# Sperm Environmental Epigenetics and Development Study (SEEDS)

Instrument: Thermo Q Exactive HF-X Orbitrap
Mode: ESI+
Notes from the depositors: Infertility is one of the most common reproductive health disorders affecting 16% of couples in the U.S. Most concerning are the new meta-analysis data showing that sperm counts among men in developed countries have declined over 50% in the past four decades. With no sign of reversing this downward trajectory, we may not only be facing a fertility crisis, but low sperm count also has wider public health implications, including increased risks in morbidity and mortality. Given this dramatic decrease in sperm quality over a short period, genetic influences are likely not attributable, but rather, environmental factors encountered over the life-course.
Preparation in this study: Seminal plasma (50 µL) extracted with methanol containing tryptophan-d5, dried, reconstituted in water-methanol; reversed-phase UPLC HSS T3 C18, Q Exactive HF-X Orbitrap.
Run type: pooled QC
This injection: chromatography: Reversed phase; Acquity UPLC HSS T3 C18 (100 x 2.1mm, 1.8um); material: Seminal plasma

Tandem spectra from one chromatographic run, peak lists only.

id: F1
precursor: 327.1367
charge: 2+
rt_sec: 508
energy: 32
peaks:
  89.0585: 12
  91.0941: 12
  98.9841: 30
  110.0719: 12
  155.0556: 12
  233.0693: 21
  273.1829: 29
  302.7823: 19
  304.1335: 100
  304.6351: 20
  313.1049: 14
  354.3220: 11
  420.4828: 11
  585.2874: 14

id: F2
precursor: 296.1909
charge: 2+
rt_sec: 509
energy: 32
peaks:
  84.0443: 29
  130.0500: 63
  147.0773: 6
  233.1603: 6
  281.0497: 17
  281.9115: 6
  283.0303: 23
  299.0621: 95
  302.7795: 6
  334.2372: 14
  417.3103: 39
  418.3173: 12
  569.3137: 100
  570.3181: 26

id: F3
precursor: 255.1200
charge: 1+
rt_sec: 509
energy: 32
peaks:
  84.9590: 3
  123.0426: 3
  181.0824: 3
  195.1002: 10
  196.9223: 3
  209.0111: 3
  223.0621: 3
  225.0446: 5
  227.0248: 8
  237.0740: 3
  240.9387: 6
  241.0389: 8
  255.1206: 100

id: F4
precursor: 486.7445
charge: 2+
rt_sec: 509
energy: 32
peaks:
  72.0809: 33
  86.0965: 57
  110.0715: 54
  195.0877: 10
  196.0955: 19
  210.0934: 13
  238.6041: 10
  267.1139: 14
  309.6608: 10
  381.1699: 100
  381.6711: 29
  423.7146: 22
  437.7119: 29
  761.3298: 18

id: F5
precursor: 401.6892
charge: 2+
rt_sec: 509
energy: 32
peaks:
  70.0650: 29
  84.0440: 44
  86.0961: 37
  102.0550: 27
  130.0652: 19
  146.0597: 20
  154.0508: 25
  159.0908: 49
  188.0699: 100
  205.0990: 42
  215.7806: 21
  302.7836: 26
  379.6940: 18
  474.2836: 28

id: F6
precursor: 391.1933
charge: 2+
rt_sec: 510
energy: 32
peaks:
  61.1770: 2
  69.4412: 2
  71.0851: 5
  89.0595: 3
  110.0709: 3
  149.0237: 30
  167.0357: 5
  275.6664: 2
  302.7870: 3
  391.1962: 100
  759.3890: 7

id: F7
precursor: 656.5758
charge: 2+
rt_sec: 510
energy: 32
peaks:
  101.0712: 19
  110.0712: 100
  111.0747: 13
  120.0806: 29
  128.5878: 12
  129.1031: 42
  138.0545: 26
  168.0662: 20
  201.1236: 14
  204.0873: 24
  274.0943: 22
  381.1670: 25
  531.6152: 14

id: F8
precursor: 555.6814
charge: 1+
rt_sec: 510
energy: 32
peaks:
  70.0651: 86
  72.0801: 47
  84.0446: 63
  84.0809: 100
  86.0963: 91
  110.0717: 95
  120.0815: 52
  129.1027: 79
  136.0749: 73
  136.1138: 46
  537.2862: 46

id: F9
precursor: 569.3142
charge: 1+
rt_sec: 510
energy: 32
peaks:
  70.0648: 3
  72.0807: 4
  84.0444: 4
  84.0809: 3
  86.0961: 7
  110.0713: 8
  129.1018: 3
  303.1073: 2
  569.3149: 100

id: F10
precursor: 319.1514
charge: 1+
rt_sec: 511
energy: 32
peaks:
  84.9375: 1
  84.9592: 1
  202.8738: 3
  218.8671: 4
  219.8737: 1
  220.8833: 5
  224.0385: 1
  301.1413: 3
  304.9413: 2
  319.1517: 100

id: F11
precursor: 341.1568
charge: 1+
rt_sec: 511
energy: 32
peaks:
  108.9875: 2
  138.0276: 5
  194.1160: 17
  341.1564: 100

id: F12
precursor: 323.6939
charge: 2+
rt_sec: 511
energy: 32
peaks:
  72.0813: 76
  72.9379: 30
  110.0719: 43
  190.8741: 60
  206.8683: 32
  208.8844: 97
  218.8704: 62
  219.8711: 25
  269.1568: 26
  299.2024: 25
  305.1721: 91
  306.1793: 27
  308.9385: 100
  309.9374: 24

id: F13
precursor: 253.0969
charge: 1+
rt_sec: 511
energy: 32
peaks:
  84.9596: 56
  98.9845: 15
  180.0804: 100
  182.0972: 20
  190.9672: 16
  193.0860: 18
  210.0908: 92
  238.9463: 37
  253.0932: 92

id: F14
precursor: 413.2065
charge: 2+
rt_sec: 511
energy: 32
peaks:
  59.3725: 16
  101.4519: 15
  110.0737: 15
  110.2920: 16
  189.0177: 27
  258.9921: 18
  301.1412: 100
  803.4235: 54

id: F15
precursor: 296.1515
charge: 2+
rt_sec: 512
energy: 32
peaks:
  177.8650: 20
  195.8753: 22
  201.8639: 13
  213.8859: 18
  225.8865: 15
  263.9015: 10
  269.8783: 13
  281.0530: 21
  281.9110: 26
  283.0336: 21
  296.1551: 68
  299.0620: 100
  302.8057: 11
  569.3141: 21

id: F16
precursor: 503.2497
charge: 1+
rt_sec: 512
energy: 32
peaks:
  86.0964: 4
  129.1025: 5
  152.0568: 100
  153.0606: 25
  467.2277: 5
  485.2550: 12

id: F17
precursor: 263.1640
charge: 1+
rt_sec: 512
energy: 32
peaks:
  84.9599: 34
  105.0699: 27
  111.0441: 31
  116.0700: 28
  147.0810: 36
  147.1171: 32
  174.9014: 34
  185.1323: 24
  203.1435: 38
  217.1589: 47
  221.1550: 24
  235.1686: 27
  245.1536: 100
  248.9033: 28

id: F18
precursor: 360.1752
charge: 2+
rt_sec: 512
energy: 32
peaks:
  73.3924: 1
  90.0382: 1
  93.5927: 1
  113.5419: 1
  192.1805: 1
  360.1752: 100
  402.0016: 1
  448.2066: 1
  697.3653: 13
  698.3607: 3

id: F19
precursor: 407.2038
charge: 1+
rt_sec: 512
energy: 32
peaks:
  91.0154: 3
  97.9348: 3
  218.8728: 4
  236.1625: 5
  407.2018: 100

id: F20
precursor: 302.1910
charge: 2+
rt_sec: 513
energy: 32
peaks:
  69.0702: 10
  72.9376: 11
  81.0708: 10
  109.7034: 10
  110.0709: 19
  213.1501: 13
  256.1871: 42
  256.6884: 12
  279.1892: 100
  279.6918: 34
  288.9312: 16
  363.5757: 11

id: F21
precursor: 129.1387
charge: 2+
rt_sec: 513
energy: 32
peaks:
  84.0445: 16
  84.0808: 12
  96.9374: 5
  97.0042: 6
  112.1126: 10
  113.0189: 18
  115.0147: 100
  127.0349: 20
  129.1379: 8
  133.0254: 11

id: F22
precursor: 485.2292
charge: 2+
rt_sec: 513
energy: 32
peaks:
  72.0810: 19
  86.0962: 41
  120.0814: 91
  136.0761: 19
  152.0567: 33
  166.0864: 100
  187.1069: 73
  207.1124: 13
  215.1035: 34
  216.0988: 34
  253.1176: 49
  372.1487: 13
  462.6946: 17
  485.2289: 46

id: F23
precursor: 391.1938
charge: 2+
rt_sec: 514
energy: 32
peaks:
  71.0849: 8
  71.8062: 7
  89.0602: 13
  111.0434: 10
  132.7981: 7
  133.0855: 12
  149.0235: 100
  158.9942: 11
  167.0348: 17
  329.2095: 61
  368.1538: 12
  373.2010: 44
  759.3978: 16
  760.4332: 7

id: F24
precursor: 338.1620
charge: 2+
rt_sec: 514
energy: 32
peaks:
  338.1622: 100
  653.3360: 30
  654.3386: 8

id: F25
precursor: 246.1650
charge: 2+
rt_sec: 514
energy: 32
peaks:
  165.9033: 7
  167.9169: 6
  168.9259: 10
  183.9121: 100
  185.9278: 16
  199.9433: 38
  201.9230: 29
  203.9374: 17
  213.9591: 39
  217.9542: 50
  228.1559: 11
  231.9687: 24
  237.1594: 18
  246.1619: 9

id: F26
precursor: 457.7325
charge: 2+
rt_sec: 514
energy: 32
peaks:
  72.0809: 100
  152.0702: 11
  201.1245: 12
  212.1403: 13
  229.1184: 11
  239.1023: 14
  256.1281: 30
  284.1248: 17
  287.1335: 15
  403.2297: 39
  405.7056: 11
  532.2731: 52
  631.3412: 67
  632.3492: 11

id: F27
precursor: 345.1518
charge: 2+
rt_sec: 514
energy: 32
peaks:
  54.2092: 3
  97.0411: 3
  250.1267: 3
  280.3265: 3
  302.8239: 3
  345.1517: 100
  609.2950: 7
  667.3108: 17
  668.3234: 6

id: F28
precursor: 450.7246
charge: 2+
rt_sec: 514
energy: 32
peaks:
  72.0809: 49
  81.0697: 24
  162.1285: 14
  207.1269: 18
  256.1313: 19
  316.1938: 13
  334.2013: 100
  335.2075: 15
  398.6980: 15
  403.2354: 39
  419.8576: 16
  432.2791: 31
  518.2584: 22
  617.3207: 19

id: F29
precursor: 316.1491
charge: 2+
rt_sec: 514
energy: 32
peaks:
  69.0340: 15
  87.0441: 15
  89.0601: 51
  133.0837: 15
  182.1040: 12
  238.1698: 17
  256.1783: 19
  270.2032: 33
  280.1815: 12
  298.1877: 52
  302.0616: 13
  316.1455: 100
  609.3115: 72
  610.3091: 19

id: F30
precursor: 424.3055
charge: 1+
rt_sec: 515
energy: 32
peaks:
  123.9341: 7
  424.3016: 100

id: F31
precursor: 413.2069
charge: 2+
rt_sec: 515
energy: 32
peaks:
  70.7812: 7
  88.8683: 7
  103.2941: 11
  103.3082: 9
  110.0733: 7
  171.0056: 12
  246.9833: 7
  301.1410: 47
  302.8243: 8
  689.2064: 8
  803.4255: 100
  804.4115: 20

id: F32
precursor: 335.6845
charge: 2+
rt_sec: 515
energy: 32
peaks:
  69.0336: 46
  89.0598: 67
  99.0446: 28
  139.0521: 28
  189.0447: 27
  260.1074: 27
  269.1159: 24
  303.1414: 22
  313.1400: 100
  313.6432: 31
  477.2361: 50
  521.2548: 69
  565.2839: 34
  653.3438: 26

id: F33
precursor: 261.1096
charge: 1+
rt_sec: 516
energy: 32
peaks:
  56.9650: 41
  61.9213: 31
  67.0542: 53
  84.0804: 100
  84.9597: 84
  135.0127: 48
  153.0238: 52
  187.0610: 40
  201.0411: 45
  214.9588: 40
  232.9705: 41

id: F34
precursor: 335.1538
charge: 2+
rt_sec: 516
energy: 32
peaks:
  69.0339: 4
  89.0602: 5
  161.0669: 3
  233.0706: 3
  238.0946: 2
  260.1137: 2
  277.0975: 3
  291.1304: 3
  313.1382: 7
  317.2162: 3
  335.1496: 100
  477.2373: 3
  521.2580: 6
  565.2819: 3

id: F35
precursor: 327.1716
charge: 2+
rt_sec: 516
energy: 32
peaks:
  69.0335: 51
  89.0596: 100
  98.9846: 51
  111.0450: 21
  123.0425: 24
  133.0861: 29
  174.9923: 23
  235.1449: 33
  303.1434: 24
  327.1695: 97
  477.2333: 53
  521.2663: 91
  522.2687: 21
  565.2850: 49

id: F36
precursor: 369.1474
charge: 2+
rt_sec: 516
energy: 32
peaks:
  89.0601: 5
  109.1011: 5
  135.1168: 5
  147.1174: 7
  159.0791: 6
  161.1339: 5
  207.0582: 5
  233.0703: 16
  277.0958: 5
  315.1941: 5
  324.1309: 9
  346.1448: 100
  346.6457: 23
  351.2043: 5

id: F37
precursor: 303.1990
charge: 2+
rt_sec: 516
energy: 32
peaks:
  110.0709: 10
  118.8609: 8
  184.1693: 19
  248.1878: 13
  257.1945: 61
  257.6288: 7
  257.6949: 16
  260.9307: 10
  270.9146: 13
  274.8538: 9
  280.1975: 100
  280.6974: 35
  288.9275: 32
  303.2022: 53

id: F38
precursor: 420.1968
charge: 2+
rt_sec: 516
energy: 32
peaks:
  81.0698: 49
  99.0801: 34
  143.2664: 18
  151.0231: 18
  155.0062: 17
  185.0960: 30
  287.1629: 24
  302.7448: 18
  304.1868: 25
  336.2530: 23
  384.2560: 24
  402.2672: 100
  759.3945: 26
  817.4270: 35

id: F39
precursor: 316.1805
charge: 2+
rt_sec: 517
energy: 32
peaks:
  58.8743: 8
  80.8128: 9
  89.0594: 12
  139.9563: 7
  200.1142: 10
  252.1954: 25
  270.2070: 100
  298.1898: 34
  302.0601: 15
  410.6364: 11

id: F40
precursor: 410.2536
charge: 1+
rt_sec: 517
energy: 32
peaks:
  82.0289: 18
  93.0695: 9
  95.0853: 12
  121.1012: 13
  128.0343: 100
  145.1013: 10
  263.2003: 16
  273.1845: 9
  346.2385: 36
  364.2482: 8
  374.2299: 16
  378.2618: 9
  388.1865: 8
  392.2422: 54

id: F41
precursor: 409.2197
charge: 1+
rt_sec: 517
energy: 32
peaks:
  72.0079: 1
  181.0590: 1
  391.2121: 4
  409.2225: 100

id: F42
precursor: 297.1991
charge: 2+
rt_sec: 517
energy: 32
peaks:
  84.0444: 6
  130.0499: 12
  265.0205: 7
  267.0008: 5
  279.1746: 4
  281.0508: 21
  283.0302: 20
  299.0614: 100
  300.0606: 7

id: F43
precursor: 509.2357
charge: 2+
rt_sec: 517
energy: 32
peaks:
  86.0967: 28
  112.0873: 34
  115.0875: 20
  116.0715: 25
  158.0927: 100
  159.1184: 15
  175.1192: 56
  201.1238: 91
  299.2010: 56
  431.2928: 14
  474.2987: 27
  491.3229: 70
  648.3141: 61
  648.8105: 36

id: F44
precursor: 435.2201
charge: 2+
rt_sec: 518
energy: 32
peaks:
  84.0812: 22
  129.1197: 19
  158.5771: 21
  166.3337: 20
  217.5122: 20
  290.1781: 36
  335.1974: 44
  390.2663: 25
  399.3858: 21
  805.7603: 22
  847.4437: 100
  848.4538: 27

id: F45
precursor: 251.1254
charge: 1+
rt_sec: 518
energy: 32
peaks:
  98.9848: 8
  174.9540: 9
  188.9695: 42
  191.1158: 19
  192.9666: 8
  202.9874: 7
  204.9665: 7
  206.9798: 87
  218.9791: 42
  219.0986: 6
  220.9942: 12
  235.7447: 6
  236.9919: 60
  251.1289: 100

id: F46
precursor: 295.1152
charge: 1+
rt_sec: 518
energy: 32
peaks:
  84.9599: 28
  123.0428: 62
  181.0837: 60
  190.8749: 60
  208.8852: 80
  218.8665: 35
  236.8757: 98
  248.9036: 56
  250.8946: 78
  254.8913: 46
  257.1266: 35
  259.1424: 100
  262.8936: 29
  268.9039: 40

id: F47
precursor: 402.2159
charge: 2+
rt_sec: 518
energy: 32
peaks:
  79.2511: 57
  89.0595: 100
  94.3618: 58
  133.0856: 69
  281.1779: 56
  291.7809: 66
  326.5365: 61
  388.4790: 62
  475.8486: 55
  610.7431: 69
  627.3201: 83
  671.3403: 83

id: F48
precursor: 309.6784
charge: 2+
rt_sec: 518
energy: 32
peaks:
  71.0507: 22
  72.9371: 20
  85.0280: 77
  110.0703: 29
  190.8733: 57
  201.8645: 22
  208.8836: 100
  218.8672: 66
  236.8793: 62
  249.1038: 23
  262.8945: 99
  263.8936: 35
  302.7869: 30

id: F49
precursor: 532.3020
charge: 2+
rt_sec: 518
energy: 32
peaks:
  84.0442: 14
  86.0962: 13
  110.0712: 20
  127.0990: 16
  136.0758: 11
  156.0773: 10
  165.0559: 11
  182.0802: 9
  246.1483: 19
  292.1540: 100
  310.1651: 22
  496.1318: 11
  514.1188: 22
  514.2975: 52

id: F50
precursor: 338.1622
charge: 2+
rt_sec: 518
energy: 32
peaks:
  99.0803: 4
  132.0813: 9
  160.0763: 14
  164.0708: 13
  206.0819: 21
  228.1759: 4
  246.1850: 28
  274.1818: 13
  278.1773: 4
  302.1751: 21
  320.1854: 100
  653.3383: 12

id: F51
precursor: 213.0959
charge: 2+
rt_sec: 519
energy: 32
peaks:
  88.0753: 26
  110.0721: 13
  159.0128: 17
  168.0802: 39
  168.9745: 25
  177.0842: 26
  181.0867: 15
  183.9130: 21
  186.0804: 44
  195.0848: 100
  195.5880: 22
  198.9869: 59
  204.0905: 93
  204.5917: 21

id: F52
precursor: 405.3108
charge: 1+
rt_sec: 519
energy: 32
peaks:
  72.0805: 7
  161.1202: 8
  234.1476: 16
  260.1003: 6
  302.8054: 8
  334.2369: 12
  387.1393: 9
  388.2824: 19
  401.8621: 7
  405.3088: 100

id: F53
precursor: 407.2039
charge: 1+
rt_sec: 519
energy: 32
peaks:
  72.0809: 35
  236.1620: 70
  336.2556: 39
  389.1672: 100
  390.2971: 70

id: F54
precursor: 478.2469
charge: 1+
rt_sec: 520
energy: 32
peaks:
  84.0811: 38
  86.0969: 60
  88.0395: 30
  110.0715: 96
  129.1037: 38
  148.8233: 27
  152.0400: 68
  178.0179: 89
  201.1253: 45
  421.1849: 64
  424.2176: 90
  442.2253: 100
  460.2319: 94

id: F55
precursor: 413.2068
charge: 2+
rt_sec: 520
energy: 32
peaks:
  87.0432: 9
  89.0587: 16
  133.0851: 11
  189.0129: 14
  216.4257: 9
  301.1430: 47
  301.2047: 13
  302.7763: 12
  375.1732: 39
  381.1528: 12
  393.1901: 52
  395.1222: 27
  803.4272: 100
  804.3931: 26

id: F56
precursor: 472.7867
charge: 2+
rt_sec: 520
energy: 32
peaks:
  84.0809: 9
  86.0965: 22
  101.0710: 11
  129.1024: 44
  142.1227: 7
  187.1443: 100
  188.1475: 7
  215.1393: 31
  242.1869: 11
  243.1345: 9
  375.2241: 8
  488.3095: 5
  583.3827: 5
  730.4355: 14

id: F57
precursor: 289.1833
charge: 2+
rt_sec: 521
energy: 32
peaks:
  87.0551: 32
  200.1527: 15
  217.1234: 16
  218.6520: 31
  219.1438: 16
  227.6570: 100
  228.1569: 19
  231.1423: 15
  236.6631: 28
  248.6625: 16
  250.6601: 19
  271.1683: 30
  417.3130: 31
  463.3182: 29

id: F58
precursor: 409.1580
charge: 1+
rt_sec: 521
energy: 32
peaks:
  181.0599: 29
  382.8990: 15
  391.2059: 100

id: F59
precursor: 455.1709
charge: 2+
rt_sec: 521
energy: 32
peaks:
  84.0801: 3
  86.0958: 7
  88.0393: 3
  110.0704: 4
  201.1234: 12
  355.1850: 3
  373.1913: 7
  455.1674: 100
  558.8080: 3
  643.6360: 2
  761.8646: 2
  767.3857: 3
  805.5297: 2
  887.3331: 7

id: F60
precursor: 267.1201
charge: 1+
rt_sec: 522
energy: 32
peaks:
  84.9591: 4
  210.9968: 2
  249.1033: 3
  267.1176: 100

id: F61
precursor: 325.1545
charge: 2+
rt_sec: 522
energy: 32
peaks:
  99.0803: 2
  121.1012: 2
  202.8729: 3
  217.1226: 3
  220.8840: 2
  271.1705: 3
  289.1806: 3
  290.9596: 2
  296.9551: 2
  325.1552: 100
  569.3162: 10
  570.3274: 2
  627.3196: 29
  628.3213: 7

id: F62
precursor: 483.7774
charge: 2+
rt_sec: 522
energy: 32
peaks:
  84.0440: 37
  86.0965: 51
  110.0717: 38
  129.1035: 30
  152.0581: 40
  182.0457: 56
  187.1457: 84
  200.0558: 56
  201.0588: 41
  201.1249: 56
  300.2063: 30
  419.2664: 35
  465.2692: 92
  483.7789: 100

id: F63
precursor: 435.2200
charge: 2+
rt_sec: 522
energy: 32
peaks:
  69.3569: 2
  112.1121: 3
  129.1400: 3
  176.6618: 2
  206.1178: 2
  290.1758: 6
  335.1966: 7
  426.3185: 3
  435.2238: 100
  847.4465: 10
  848.4565: 4

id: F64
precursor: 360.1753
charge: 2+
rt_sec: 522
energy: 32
peaks:
  52.9827: 5
  82.6967: 6
  326.1507: 9
  360.1707: 100
  697.3436: 17

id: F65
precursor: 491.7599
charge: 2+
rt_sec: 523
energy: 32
peaks:
  84.0805: 16
  86.0967: 24
  95.0604: 12
  110.0715: 100
  111.6046: 12
  120.0806: 15
  129.1029: 28
  156.0767: 80
  164.8953: 11

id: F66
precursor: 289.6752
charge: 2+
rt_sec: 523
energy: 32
peaks:
  85.0286: 14
  87.0555: 26
  210.1388: 19
  218.6518: 35
  219.1474: 17
  227.6566: 100
  228.1587: 27
  231.1444: 13
  236.6619: 19
  250.6606: 12
  271.1692: 12
  417.3100: 21
  418.3046: 12
  463.3161: 24

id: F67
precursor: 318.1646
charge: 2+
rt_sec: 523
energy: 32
peaks:
  262.0445: 2
  318.1646: 100
  613.3408: 38
  614.3437: 10

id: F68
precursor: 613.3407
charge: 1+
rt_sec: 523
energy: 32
peaks:
  86.0961: 1
  110.0713: 1
  613.3405: 100

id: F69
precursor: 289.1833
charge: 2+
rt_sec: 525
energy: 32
peaks:
  84.9601: 20
  85.0278: 17
  133.1009: 17
  157.1018: 27
  169.1018: 15
  171.1159: 18
  189.0929: 20
  211.1490: 18
  217.1228: 100
  242.9310: 26
  265.6696: 21
  271.0652: 20
  271.1701: 52
  275.0573: 19

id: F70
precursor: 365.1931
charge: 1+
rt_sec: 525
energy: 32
peaks:
  84.0814: 2
  218.8683: 4
  329.1742: 4
  336.9312: 6
  347.1815: 16
  365.1942: 100

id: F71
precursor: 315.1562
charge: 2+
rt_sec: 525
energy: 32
peaks:
  93.0703: 10
  143.0858: 9
  145.1013: 10
  171.1168: 9
  173.0968: 16
  185.0980: 12
  201.1275: 11
  213.1302: 13
  231.1379: 14
  279.1729: 21
  293.1419: 12
  297.1855: 62
  301.0603: 13
  315.1606: 100

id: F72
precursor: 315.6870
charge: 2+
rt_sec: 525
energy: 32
peaks:
  93.0699: 16
  145.1018: 15
  171.1184: 15
  173.0970: 21
  185.0972: 19
  199.1124: 14
  201.1277: 21
  213.1275: 20
  231.1375: 29
  252.1950: 17
  270.2061: 61
  279.1732: 28
  297.1842: 100
  298.1883: 23

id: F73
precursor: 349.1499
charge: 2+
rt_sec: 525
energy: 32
peaks:
  81.0700: 14
  85.0650: 13
  159.0824: 10
  185.0970: 19
  199.1127: 14
  203.1084: 10
  217.1236: 16
  229.1238: 12
  233.1213: 12
  277.1589: 21
  295.1699: 35
  313.1800: 61
  326.1485: 39
  331.1901: 100

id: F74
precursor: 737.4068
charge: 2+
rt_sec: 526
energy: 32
peaks:
  110.0716: 100
  120.0804: 10
  129.1026: 72
  130.0506: 11
  136.0764: 12
  147.0772: 10
  195.0861: 7
  381.1715: 10
  399.1714: 7
  566.8656: 24
  597.8498: 9
  704.6117: 7
  728.8747: 11
  761.3340: 8

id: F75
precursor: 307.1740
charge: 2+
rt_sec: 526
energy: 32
peaks:
  89.0605: 100
  117.6368: 41
  137.0458: 66
  218.1394: 85
  247.0831: 48
  260.9054: 55
  289.1833: 53
  437.2278: 56
  465.4776: 45

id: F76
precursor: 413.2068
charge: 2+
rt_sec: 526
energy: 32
peaks:
  89.0594: 6
  122.0593: 2
  133.0860: 3
  189.0147: 3
  199.1682: 2
  301.1423: 11
  413.2104: 100
  803.4269: 11

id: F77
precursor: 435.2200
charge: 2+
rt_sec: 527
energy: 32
peaks:
  84.0809: 1
  89.0597: 1
  108.7981: 1
  108.8119: 1
  144.0409: 1
  254.9585: 1
  378.1447: 1
  417.2238: 5
  426.3238: 1
  435.2225: 100
  847.4554: 12
  848.4510: 3

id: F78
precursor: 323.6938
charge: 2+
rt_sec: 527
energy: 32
peaks:
  72.0808: 86
  110.0715: 26
  190.8734: 55
  206.8690: 33
  208.8842: 100
  209.8854: 24
  218.8682: 76
  220.8829: 29
  290.9291: 27
  299.2016: 30
  308.9374: 83
  309.9419: 27
  317.2131: 24
  426.2743: 29

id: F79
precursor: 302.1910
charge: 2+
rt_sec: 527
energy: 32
peaks:
  53.8782: 10
  142.4026: 11
  145.1025: 14
  256.1004: 50
  256.1862: 47
  256.6857: 13
  270.1412: 19
  274.8523: 21
  279.1916: 100
  279.6910: 40
  280.8084: 15
  287.8633: 16
  288.9294: 26

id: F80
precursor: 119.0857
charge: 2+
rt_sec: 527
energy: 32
peaks:
  56.9425: 55
  72.9373: 30
  73.0843: 7
  74.9528: 13
  86.9530: 89
  88.9318: 12
  88.9686: 40
  90.9479: 18
  91.0539: 12
  101.1158: 34
  102.9479: 44
  104.9634: 100
  119.0890: 29
  122.9745: 6

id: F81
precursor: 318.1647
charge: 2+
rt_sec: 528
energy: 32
peaks:
  65.0678: 6
  66.2720: 7
  126.0587: 8
  202.8738: 11
  215.7401: 10
  218.8698: 16
  220.8858: 20
  286.8970: 8
  302.7518: 8
  302.8228: 7
  318.1603: 100
  613.3384: 25

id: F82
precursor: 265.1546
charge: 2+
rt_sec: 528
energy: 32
peaks:
  110.0713: 25
  152.0775: 9
  156.0772: 10
  176.0955: 9
  199.0990: 9
  202.9869: 9
  224.1426: 9
  233.1474: 37
  233.6494: 10
  242.1531: 24
  242.6549: 9
  256.1496: 100
  256.6507: 24
  265.1550: 89

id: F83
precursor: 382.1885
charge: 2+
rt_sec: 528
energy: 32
peaks:
  58.0100: 1
  82.5951: 1
  99.8587: 1
  176.6063: 1
  338.1859: 2
  382.1884: 100
  741.3905: 8
  742.3843: 1

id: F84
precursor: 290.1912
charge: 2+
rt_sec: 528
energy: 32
peaks:
  87.0555: 52
  99.0080: 28
  205.6627: 27
  211.1461: 57
  214.6677: 34
  219.6597: 76
  220.1548: 53
  228.6649: 100
  229.1655: 30
  233.6572: 36
  237.6709: 26
  242.6606: 25
  419.3262: 35
  465.3321: 45

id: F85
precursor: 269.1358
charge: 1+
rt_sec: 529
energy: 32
peaks:
  67.0791: 3
  171.0811: 8
  185.0969: 3
  223.1472: 3
  233.1316: 4
  251.1433: 8
  269.1387: 100

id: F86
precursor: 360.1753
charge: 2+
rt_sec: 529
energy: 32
peaks:
  90.0377: 1
  206.1171: 1
  235.1461: 1
  360.1750: 100
  697.3612: 18
  698.3680: 5

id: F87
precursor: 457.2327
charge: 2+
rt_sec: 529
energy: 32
peaks:
  67.5209: 2
  146.0999: 2
  203.8741: 2
  339.1905: 2
  357.2038: 7
  365.0580: 2
  421.1599: 3
  457.2319: 100
  616.6304: 2
  717.4965: 2
  891.4677: 11
  892.4801: 4

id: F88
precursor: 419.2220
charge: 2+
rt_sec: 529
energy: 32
peaks:
  58.5097: 52
  72.8914: 44
  84.0428: 52
  100.9500: 52
  225.0396: 52
  336.2526: 100
  383.1843: 51

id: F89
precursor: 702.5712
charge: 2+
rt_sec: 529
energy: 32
peaks:
  100.9478: 10
  110.0714: 100
  120.0804: 10
  129.1031: 18
  229.1174: 9

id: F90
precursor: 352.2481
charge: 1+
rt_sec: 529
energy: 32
peaks:
  84.0445: 21
  113.9600: 5
  119.0919: 5
  171.9497: 5
  195.8045: 5
  241.0832: 8
  252.1595: 16
  293.1347: 43
  352.2520: 100

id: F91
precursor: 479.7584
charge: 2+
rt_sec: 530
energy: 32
peaks:
  72.0807: 13
  84.0444: 33
  86.0964: 38
  102.0551: 16
  130.0496: 15
  148.0605: 34
  201.1233: 100
  213.1594: 15
  229.1181: 55
  241.0816: 16
  258.1085: 18
  259.0919: 14
  328.1859: 38
  441.2724: 15
